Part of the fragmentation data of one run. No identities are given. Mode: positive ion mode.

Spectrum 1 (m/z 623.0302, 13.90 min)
623.0317	999
540.0040	983
558.0154	487
477.9893	382
393.9699	349
475.9934	337
455.9868	306

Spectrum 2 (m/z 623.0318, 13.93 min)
623.0326	999
540.0059	837
475.9945	345
477.9898	291

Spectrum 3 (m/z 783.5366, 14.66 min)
184.0733	999
523.5095	355
524.5122	137
146.9815	70
86.0972	49

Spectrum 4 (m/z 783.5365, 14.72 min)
184.0732	999
523.5086	415
524.5098	163
204.0859	82
146.9819	76
138.0547	57

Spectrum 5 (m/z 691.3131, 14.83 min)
691.3137	999
184.0730	86
72.0813	60
523.5099	29
186.0521	29
537.5241	26

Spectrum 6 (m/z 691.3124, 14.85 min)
691.3137	999
184.0731	184
72.0813	147
523.5070	76
186.0525	53

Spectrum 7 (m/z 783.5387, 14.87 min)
184.0731	999
523.5083	336
146.9812	142
524.5107	108
204.0862	67
86.0968	49
185.0769	48
124.9997	41
71.0858	40

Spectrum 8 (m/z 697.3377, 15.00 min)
637.3048	999
659.2875	593
581.2426	495
638.3082	340
393.0862	264
525.1805	221
582.2468	148
337.0241	135
523.5080	112
639.3112	89
526.1847	81
660.2903	63
524.5135	47
147.1165	45

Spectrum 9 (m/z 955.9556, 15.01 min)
637.3051	999
638.3102	336
581.2436	254
582.2473	91
639.3122	76

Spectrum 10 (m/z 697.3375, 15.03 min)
637.3048	999
659.2862	636
581.2433	599
638.3087	360
393.0862	307
525.1804	280
337.0233	214
523.5072	173
582.2466	166
660.2902	83
639.3124	74
526.1832	74
147.1166	65
524.5115	63

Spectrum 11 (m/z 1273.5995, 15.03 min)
637.3056	999
581.2427	388
638.3090	346
582.2463	116
1273.6010	101
639.3128	71
204.0858	28
525.1807	23
583.2479	19
640.3140	14

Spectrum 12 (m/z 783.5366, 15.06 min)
184.0731	999
523.5083	260
524.5112	105
204.0858	44
86.0965	36
185.0759	35

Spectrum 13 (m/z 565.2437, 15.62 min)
565.2442	999
503.2447	165
521.2565	115
537.2504	68
493.2594	63
504.2474	53
452.2214	51
104.1072	50
387.2760	49
492.2153	45
522.2585	44

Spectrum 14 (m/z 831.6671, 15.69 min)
184.0727	999
204.0863	502
138.0543	166
186.0762	134
369.3357	133
126.0548	97
185.0762	93
168.0648	79
205.0896	63
628.5861	58
157.1078	48
144.0655	47

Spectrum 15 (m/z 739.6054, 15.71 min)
381.2971	999
184.0730	370
382.3009	214
204.0871	124
185.0761	86
186.0768	71
736.5747	70
407.1655	55
138.0552	52
126.0549	44
589.5217	41
168.0663	40
735.5729	34
144.0659	33

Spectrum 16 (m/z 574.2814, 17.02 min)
574.2802	999
531.2380	145
530.2905	115
487.2474	59
532.2411	56
493.2236	48
531.2929	41
505.2585	33

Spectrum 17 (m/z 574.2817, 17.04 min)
574.2809	999
531.2394	178
530.2904	160
487.2486	75
532.2416	62
531.2963	53
493.2239	42

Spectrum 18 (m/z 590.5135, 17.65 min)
590.5132	999
85.0287	386
144.1016	74
95.0855	52
109.1010	43

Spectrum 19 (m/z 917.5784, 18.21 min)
551.2656	999
552.2707	651
917.5777	558
639.2814	245
553.2753	173
640.2850	92
579.2607	84
607.2556	83
830.5712	71
580.2651	38
831.5753	38
608.2584	31
554.2778	26
606.2485	25

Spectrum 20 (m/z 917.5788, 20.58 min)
917.5775	999
639.2806	654
579.2603	490
580.2646	290
607.2550	256
640.2845	238
552.2719	234
551.2664	196
565.2451	194
608.2578	124
621.2728	99
521.2537	98
503.2452	93
553.2750	85

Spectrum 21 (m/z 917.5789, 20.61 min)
917.5782	999
639.2816	508
579.2598	478
552.2730	226
580.2653	213
640.2855	198
607.2559	190
551.2656	188
565.2451	160
621.2720	148
503.2460	102
553.2763	90
608.2586	84
521.2537	73

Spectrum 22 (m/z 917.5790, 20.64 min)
917.5771	999
639.2810	625
579.2604	535
552.2722	251
580.2643	251
640.2844	243
607.2548	210
621.2706	191
551.2657	186
565.2429	184
553.2747	92
622.2730	91
503.2456	86
608.2604	77

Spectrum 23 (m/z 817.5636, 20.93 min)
539.2649	999
817.5630	898
184.0735	462
538.2573	409
540.2687	332
204.0869	80
138.0557	70
541.2709	66

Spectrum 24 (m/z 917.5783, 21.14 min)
917.5777	999
579.2598	704
639.2814	611
607.2548	388
580.2646	344
565.2448	303
552.2728	250
640.2847	233
503.2439	138
606.2472	133
608.2574	132
885.5521	121
521.2545	116
566.2479	96

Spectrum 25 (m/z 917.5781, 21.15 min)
917.5770	999
579.2603	602
639.2812	539
607.2549	352
580.2649	307
565.2452	268
640.2846	221
552.2734	216
608.2585	130
606.2473	128
503.2445	128
521.2545	114
885.5531	97
566.2479	90

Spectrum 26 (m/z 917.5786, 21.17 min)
917.5769	999
579.2599	659
639.2811	601
607.2542	394
580.2645	336
565.2446	282
552.2725	258
640.2843	234
503.2441	150
608.2581	148
606.2472	145
885.5522	132
521.2538	121
566.2480	96

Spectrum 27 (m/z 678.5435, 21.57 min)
523.5081	999
678.5423	907
524.5117	353
85.1016	182
71.0864	145
535.5103	77
525.5148	68
97.1018	43
99.1165	39
95.0858	38
113.1328	37

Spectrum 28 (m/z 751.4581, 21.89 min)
184.0735	999
204.0869	161
748.5847	159
749.5882	89
185.0761	80
186.0763	64
407.1659	37
126.0550	29
138.0550	25
168.0674	25
350.1460	25
600.5571	20
205.0896	20

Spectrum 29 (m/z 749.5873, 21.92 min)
184.0733	999
204.0868	183
186.0767	85
185.0768	76
749.5906	71
407.1671	63
138.0548	58
126.0552	44
746.5655	41
124.9999	38
168.0658	35
86.0972	30
144.0655	26
600.5589	25

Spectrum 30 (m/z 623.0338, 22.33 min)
623.0320	999
540.0046	935
477.9890	407
393.9709	367
455.9877	362
558.0161	332
475.9958	310
331.9528	236
413.9778	208

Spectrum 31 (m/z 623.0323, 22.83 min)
623.0333	999
540.0054	799
477.9885	370
393.9717	340
475.9933	285
558.0157	269
415.9742	205
413.9768	204

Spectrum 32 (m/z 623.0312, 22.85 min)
540.0065	999
623.0320	909
477.9879	490
393.9695	386
475.9938	353
558.0175	343
413.9756	322
455.9871	296
415.9728	233

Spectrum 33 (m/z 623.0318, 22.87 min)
623.0327	999
540.0061	794
477.9884	521
558.0172	340
393.9706	317
475.9917	300
455.9879	241
413.9775	223

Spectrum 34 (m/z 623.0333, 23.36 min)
623.0320	999
540.0048	821
558.0165	430
477.9908	377
475.9954	346
393.9705	305
455.9868	292
413.9767	268
415.9712	214
331.9537	201

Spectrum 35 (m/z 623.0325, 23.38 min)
540.0064	999
623.0306	852
477.9885	528
558.0156	404
393.9695	388
475.9920	354
455.9875	286
415.9720	268
413.9757	241
331.9542	219

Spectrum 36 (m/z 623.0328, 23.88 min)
623.0315	999
540.0063	903
477.9904	490
393.9709	395
475.9930	293
415.9735	239
413.9789	230

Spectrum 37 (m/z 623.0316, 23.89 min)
623.0330	999
540.0058	840
475.9935	403
477.9888	387
393.9697	318
413.9774	309
558.0171	278
351.9592	205
331.9532	204
455.9877	191

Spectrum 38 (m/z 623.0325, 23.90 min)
623.0325	999
540.0066	674
477.9898	432
558.0175	247
475.9936	233
413.9777	231
393.9712	230
415.9735	209
455.9872	207

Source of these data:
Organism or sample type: Ianthella (sponge)
Study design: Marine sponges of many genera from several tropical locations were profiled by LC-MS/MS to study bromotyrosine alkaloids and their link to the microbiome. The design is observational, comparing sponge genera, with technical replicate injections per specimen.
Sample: method: C18 reversed phase, positive ESI, Bruker ImpactII Qq-TOF; extract: dichloromethane-methanol (1:1); material: frozen sponge tissue; setting: Guam
Project: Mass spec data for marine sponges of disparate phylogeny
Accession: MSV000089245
